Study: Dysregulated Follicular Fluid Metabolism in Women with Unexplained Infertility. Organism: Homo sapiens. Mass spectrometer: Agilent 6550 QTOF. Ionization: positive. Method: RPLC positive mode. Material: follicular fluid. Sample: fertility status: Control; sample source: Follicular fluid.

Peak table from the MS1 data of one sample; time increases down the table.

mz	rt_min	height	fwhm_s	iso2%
101.0584	4.52	4.5e3	44	-
192.1027	4.52	3.8e3	27	-
334.2181	4.52	3.2e3	42	-
279.0366	4.52	2.9e3	15	-
281.1365	4.52	2.7e3	23	-
131.0490	4.52	2.2e3	37	-
311.1451	4.52	2.1e3	48	-
560.1085	4.52	1.7e3	15	-
205.0946	4.52	1.6e3	22	-
298.1728	4.52	1.3e3	23	-
362.2098	4.52	1.1e3	40	-
102.0900	4.56	1.2e4	16	-
276.1774	4.56	1.1e4	23	-
201.0571	4.56	9.5e3	22	-
407.1243	4.56	8.2e3	22	-
237.1309	4.56	6.6e3	16	-
251.1715	4.56	6.3e3	18	-
201.1570	4.56	5.3e3	16	-
254.0910	4.56	5.1e3	11	-
243.1159	4.56	4.8e3	18	-
417.0793	4.56	4.7e3	22	-
416.0722	4.56	4.4e3	22	-
127.0732	4.56	4.4e3	71	-
288.1768	4.56	3.2e3	18	-
214.0870	4.56	2.7e3	64	-
459.0661	4.56	2.5e3	19	-
199.0940	4.56	2.5e3	66	-
131.0672	4.56	2.4e3	116	-
297.1652	4.56	2.3e3	36	-
411.1404	4.56	2.1e3	22	-
318.2235	4.56	1.8e3	30	-
191.0868	4.56	1.8e3	37	-
422.2335	4.56	1.7e3	20	-
406.1874	4.56	1.2e3	16	-
404.2601	4.63	8.8e3	23	-
467.1545	4.63	4.9e3	18	-
423.1656	4.63	3.2e3	14	-
191.1403	4.63	3.2e3	215	-
398.0966	4.63	1.2e3	14	-
363.2118	4.70	8.5e3	33	-
